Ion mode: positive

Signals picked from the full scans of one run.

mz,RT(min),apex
102.051,6.04,8.8e4
157.079,6.04,8.7e4
101.071,6.04,6.7e4
137.071,6.04,5.5e4
342.103,6.04,5.2e4
591.177,6.04,4.9e4
271.092,6.04,4.7e4
206.100,6.06,4.3e5
137.045,6.06,3.0e5
157.072,6.06,1.9e5
155.075,6.06,1.6e5
560.144,6.06,1.2e5
548.148,6.06,9.0e4
306.099,6.06,8.2e4
157.065,6.06,6.6e4
598.140,6.06,5.8e4
626.177,6.06,5.5e4
132.081,6.06,5.4e4
218.102,6.06,5.2e4
197.092,6.06,4.8e4
338.088,6.06,4.4e4
483.150,6.06,4.0e4
200.165,6.06,3.5e4
462.362,6.06,3.4e4
140.044,6.09,3.0e5
566.158,6.09,2.3e5
484.146,6.09,1.7e5
473.264,6.09,8.6e4
185.056,6.09,8.1e4
393.289,6.09,7.6e4
352.104,6.09,6.7e4
168.069,6.09,5.1e4
280.136,6.09,4.9e4
221.092,6.09,4.6e4
182.190,6.11,1.1e5
709.230,6.11,1.0e5
576.157,6.11,9.0e4
293.097,6.11,8.4e4
497.128,6.11,5.3e4
266.087,6.11,4.6e4
144.138,6.11,4.2e4
432.237,6.11,4.0e4
529.155,6.14,2.6e5
649.210,6.14,9.2e4
204.100,6.14,7.4e4
151.058,6.14,6.5e4
235.081,6.14,4.3e4
102.028,6.14,4.2e4
528.137,6.14,4.0e4
132.077,6.14,3.8e4
84.044,6.16,3.1e5
249.119,6.16,1.3e5
511.144,6.16,1.3e5
142.098,6.16,7.3e4
594.153,6.16,4.8e4
573.166,6.16,4.7e4
204.087,6.19,2.6e5
590.173,6.19,1.7e5
438.123,6.19,1.3e5
469.148,6.19,9.0e4
358.197,6.19,7.9e4
144.085,6.19,6.6e4
565.162,6.19,6.4e4
203.175,6.19,4.7e4
213.113,6.19,4.6e4
413.111,6.19,4.6e4
377.118,6.19,4.1e4
155.107,6.19,4.1e4
718.573,6.19,3.5e4
558.146,6.21,2.4e5
410.073,6.21,1.3e5
311.108,6.21,1.0e5
341.155,6.21,6.1e4
161.092,6.21,5.8e4
193.143,6.21,5.1e4
256.175,6.21,4.2e4
103.052,6.21,4.2e4
537.166,6.21,4.1e4
187.181,6.21,3.8e4
145.986,6.21,3.4e4
119.082,6.24,3.6e5
498.126,6.24,2.4e5
331.153,6.24,1.2e5
376.086,6.24,3.8e4
193.134,6.24,3.8e4
120.100,6.24,3.7e4
612.154,6.26,7.8e4
327.103,6.26,6.1e4
552.135,6.26,4.9e4
428.083,6.29,1.8e5
571.165,6.29,5.9e4
460.074,6.31,4.4e4
496.181,6.31,3.7e4
102.059,6.34,6.4e4
249.108,6.34,4.2e4
141.066,6.36,4.2e5
128.071,6.36,6.0e4
394.097,6.36,5.6e4
336.109,6.36,4.7e4
126.055,6.36,4.2e4
